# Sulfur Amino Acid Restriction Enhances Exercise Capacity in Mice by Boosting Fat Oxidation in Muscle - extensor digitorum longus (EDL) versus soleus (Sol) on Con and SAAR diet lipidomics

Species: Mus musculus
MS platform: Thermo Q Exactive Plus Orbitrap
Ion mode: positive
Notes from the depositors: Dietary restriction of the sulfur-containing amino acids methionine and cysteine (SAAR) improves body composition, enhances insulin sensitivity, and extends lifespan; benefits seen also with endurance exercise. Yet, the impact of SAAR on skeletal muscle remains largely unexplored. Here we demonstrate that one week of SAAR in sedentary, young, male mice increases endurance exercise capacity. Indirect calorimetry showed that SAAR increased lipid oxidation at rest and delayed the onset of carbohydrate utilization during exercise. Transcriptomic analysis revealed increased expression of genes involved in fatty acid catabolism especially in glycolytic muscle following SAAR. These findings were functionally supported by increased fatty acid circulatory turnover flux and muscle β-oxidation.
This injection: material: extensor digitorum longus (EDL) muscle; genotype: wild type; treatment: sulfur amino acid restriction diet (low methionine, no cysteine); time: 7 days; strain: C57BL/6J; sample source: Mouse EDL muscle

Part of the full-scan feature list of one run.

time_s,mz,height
841,768.552,4.5e5
841,765.194,2.3e5
842,623.503,1.1e6
842,512.431,7.1e5
842,881.638,5.3e5
842,807.846,4.1e5
842,730.683,3.3e5
842,623.481,2.8e5
842,851.626,2.2e5
842,666.600,2.1e5
844,882.600,9.0e5
844,694.459,7.8e5
844,753.588,7.6e5
844,677.433,6.6e5
844,718.575,4.5e5
844,866.638,3.7e5
844,846.541,2.9e5
844,763.844,2.7e5
844,762.505,2.0e5
845,397.367,5.2e5
845,722.512,3.7e5
845,446.362,2.7e5
847,788.509,2.9e5
847,659.344,2.5e5
848,864.553,6.0e5
848,642.317,5.5e5
848,818.568,3.4e5
848,735.201,3.3e5
848,688.634,2.5e5
848,786.745,2.3e5
848,851.685,2.1e5
849,458.102,4.2e5
849,735.213,3.4e5
849,746.512,2.8e5
849,482.362,2.5e5
851,540.159,4.5e5
851,733.934,3.9e5
851,519.139,3.2e5
851,792.620,2.6e5
851,870.600,2.1e5
852,793.582,1.1e6
852,622.540,3.7e5
853,812.555,1.3e6
853,858.600,1.1e6
853,649.519,6.9e5
853,907.653,3.6e5
853,608.525,2.8e5
853,649.495,2.5e5
853,557.417,2.2e5
853,791.249,2.1e5
855,631.447,5.3e5
855,674.511,3.7e5
855,758.628,2.7e5
855,634.540,2.5e5
856,665.582,2.3e5
858,760.912,4.4e5
858,788.521,4.2e5
859,762.250,3.9e5
859,757.622,3.6e5
859,862.535,2.7e5
860,761.254,1.0e6
860,744.592,9.3e5
860,429.372,9.0e5
860,771.573,7.1e5
860,795.597,2.3e5
862,761.263,8.2e5
862,759.922,8.1e5
862,798.540,6.3e5
862,877.700,4.2e5
862,818.595,3.2e5
862,847.688,2.2e5
863,759.912,8.4e5
863,733.622,6.1e5
863,846.600,4.6e5
863,586.438,4.6e5
865,692.522,5.5e5
865,818.637,5.4e5
867,816.553,1.5e6
867,768.589,1.2e6
867,785.732,6.1e5
867,650.645,4.5e5
867,561.560,4.2e5
867,618.545,3.8e5
867,818.734,3.6e5
867,728.604,3.6e5
867,783.636,2.1e5
869,818.606,1.7e6
869,702.649,8.5e5
869,607.391,6.3e5
869,814.571,4.5e5
869,444.420,3.8e5
869,730.511,2.3e5
870,657.593,1.8e6
870,563.576,1.4e6
870,463.425,9.4e5
870,552.405,9.4e5
870,865.642,6.4e5
870,607.508,6.2e5
870,759.717,5.1e5
870,746.571,4.3e5
870,404.315,4.3e5
870,541.423,4.0e5
870,385.273,3.6e5
870,743.678,3.3e5
870,265.252,3.3e5
870,730.539,3.1e5
870,552.571,3.1e5
870,821.616,3.1e5
870,458.362,3.0e5
870,747.876,2.8e5
870,266.284,2.7e5
870,744.698,2.7e5
870,364.261,2.7e5
870,776.714,2.6e5
870,437.435,2.6e5
870,251.164,2.5e5
870,752.761,2.4e5
870,650.681,2.4e5
870,725.397,2.3e5
870,585.558,2.3e5
870,419.261,2.3e5
870,423.362,2.2e5
870,282.279,2.2e5
870,479.319,2.0e5
870,485.435,2.0e5
870,749.189,2.0e5
870,800.520,2.0e5
871,788.723,1.6e6
871,491.457,1.3e6
871,772.728,1.2e6
871,396.383,8.2e5
871,802.740,8.0e5
871,490.389,8.0e5
871,714.658,7.6e5
871,866.568,7.6e5
871,505.472,7.1e5
871,759.672,6.8e5
871,754.538,5.6e5
871,759.412,5.6e5
871,279.159,5.5e5
871,464.373,4.7e5
871,288.289,4.4e5
871,258.279,3.6e5
871,425.377,3.5e5
871,597.936,3.4e5
871,478.389,3.2e5
871,537.879,3.2e5
871,705.365,2.9e5
871,359.204,2.7e5
871,697.364,2.2e5
871,646.259,2.0e5
871,566.587,1.9e5
871,819.737,1.9e5
871,456.323,1.9e5
871,436.342,1.9e5
873,698.264,1.3e6
873,413.266,1.2e6
873,707.606,1.1e6
873,667.613,7.4e5
873,360.323,5.2e5
873,553.390,3.9e5
873,447.346,3.7e5
873,664.457,3.4e5
873,731.685,2.9e5
873,310.310,2.8e5
873,468.477,2.6e5
873,746.511,2.2e5
873,610.504,2.1e5
873,413.377,2.1e5
873,427.393,2.0e5
873,482.493,2.0e5
873,780.754,2.0e5
873,659.768,1.9e5
873,423.213,1.9e5
874,798.600,1.1e6
874,667.662,4.0e5
874,613.271,3.7e5
874,787.747,2.5e5
874,739.575,2.4e5
874,283.263,2.3e5
874,844.652,2.2e5
876,804.590,9.6e5
876,804.553,6.7e5
876,872.556,6.7e5
876,451.451,6.6e5
876,520.509,5.5e5
876,666.601,3.4e5
876,770.606,3.0e5
876,740.557,2.4e5
876,740.521,1.9e5
877,538.519,6.7e5
877,835.381,4.4e5
877,951.715,3.8e5
877,411.362,2.9e5
877,921.705,2.2e5
878,796.525,9.4e5
878,833.832,8.4e5
878,835.360,4.5e5
878,822.095,3.5e5
878,785.898,2.7e5
